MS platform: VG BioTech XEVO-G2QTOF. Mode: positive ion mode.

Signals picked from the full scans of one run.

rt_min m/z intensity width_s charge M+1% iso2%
3.77 395.191 4.3e3 2 - - -
3.77 427.145 4.0e3 3 - - -
3.77 789.376 3.0e3 3 1 37 11
3.77 689.287 3.0e3 2 1 28 -
3.77 247.082 1.9e3 3 - - -
3.77 259.081 5.2e3 3 1 16 -
3.77 263.149 5.1e3 3 1 14 -
3.77 241.071 2.5e3 2 - - -
3.77 434.149 2.2e3 3 - - -
3.78 412.217 1.4e4 4 - - -
3.78 265.092 5.8e3 3 - - -
3.78 527.235 3.2e3 2 - - -
3.78 145.049 2.7e3 3 1 9 -
3.78 97.028 2.6e3 3 - - -
3.78 133.049 2.1e3 3 - - -
3.78 295.102 1.4e4 3 1 13 3
3.78 589.199 2.0e3 2 - - -
3.78 229.071 1.9e3 2 - - -
3.78 163.060 2.7e3 3 - - -
3.78 127.038 2.1e3 3 - - -
3.78 224.164 2.0e3 4 1 16 -
3.78 440.249 6.2e3 4 1 22 -
3.79 433.147 1.2e4 4 - - -
3.79 413.221 2.8e3 4 - - -
3.80 147.044 3.2e3 3 1 9 -
3.80 448.103 2.0e3 5 1 44 -
3.81 481.181 3.8e3 2 - - -
3.81 197.117 3.2e3 4 1 17 -
3.81 359.171 2.4e3 2 - - -
3.81 608.290 2.9e3 4 - - -
3.87 1018.468 4.6e3 2 1 49 -
3.87 606.273 1.8e4 2 1 35 -
3.87 207.138 2.0e3 4 - - -
3.87 225.148 2.4e3 2 1 16 -
3.88 624.284 3.2e4 2 1 35 13
3.88 422.199 2.0e4 2 1 25 -
3.89 1234.435 5.4e3 2 1 67 29
3.90 467.108 3.1e3 4 - - -
3.91 611.161 2.0e5 4 - - -
3.91 613.167 1.6e4 4 - - -
3.91 303.050 8.9e4 4 1 17 -
3.91 465.102 6.0e4 4 1 25 -
3.91 612.165 5.9e4 4 - - -
3.91 449.108 7.0e3 4 - - -
3.92 608.288 4.2e3 3 1 33 -
3.92 305.055 2.3e3 4 1 12 -
3.92 614.169 2.9e3 4 - - -
3.95 314.139 8.2e3 4 - - -
3.96 185.081 4.2e3 3 - - -
3.96 599.216 4.0e3 3 1 35 -
3.96 139.075 3.5e3 3 - - -
3.99 344.150 2.5e3 3 - - -
4.03 225.148 3.5e3 3 1 16 -
4.04 608.282 2.0e3 1 - - -
4.05 752.333 2.0e3 2 - - -
4.05 177.054 3.4e3 3 - - -
4.06 175.148 4.1e3 3 1 18 -
4.08 303.050 6.0e3 3 1 16 -
4.08 227.164 2.1e3 4 - - -
4.08 209.153 4.2e3 5 - - -
4.08 503.249 8.5e3 3 1 24 -
4.08 371.206 5.0e3 3 - - -
4.09 755.334 5.2e3 3 - - -
4.09 476.192 2.2e3 4 - - -
4.10 595.166 3.4e4 3 1 30 8
4.10 287.055 2.6e4 3 1 15 3
4.10 753.327 2.6e4 3 1 44 -
4.10 449.107 1.7e4 3 1 24 -
4.11 933.265 3.6e3 3 - - -
4.16 624.285 4.7e3 3 1 38 22
4.16 606.274 4.4e3 3 1 29 -
4.19 595.167 1.2e5 3 1 29 8
4.19 287.055 6.6e4 3 1 17 3
4.19 449.108 4.9e4 3 1 24 5
4.19 433.113 4.1e3 3 1 24 4
4.20 503.251 7.7e3 5 1 24 -
4.21 371.206 3.7e3 4 - - -
4.23 479.119 4.5e3 2 - - -
4.23 1202.473 3.1e3 1 - - -
4.24 625.178 1.4e4 3 - - -
4.24 317.066 6.3e3 3 - - -
4.24 1202.433 2.2e3 1 - - -
4.24 167.070 5.7e3 4 - - -
4.24 485.255 3.2e3 3 - - -
4.24 626.182 3.9e3 3 - - -
4.24 565.211 2.4e3 4 - - -
4.25 583.222 2.5e4 4 1 32 10
4.25 139.075 1.1e4 4 - - -
4.25 485.252 2.9e3 1 1 27 -
4.25 185.081 1.2e4 4 - - -
4.25 1201.457 8.1e3 3 1 56 -
4.25 547.201 2.0e3 4 - - -
4.25 467.243 2.1e3 3 - - -
4.25 590.281 2.0e3 3 - - -
4.25 381.137 2.0e3 4 1 19 -
4.26 1203.461 2.6e3 2 - - -
4.26 1121.495 2.4e3 2 - - -
4.26 621.365 2.4e3 3 - - -
4.26 423.289 2.3e3 3 - - -
4.26 441.301 3.4e3 3 1 30 7
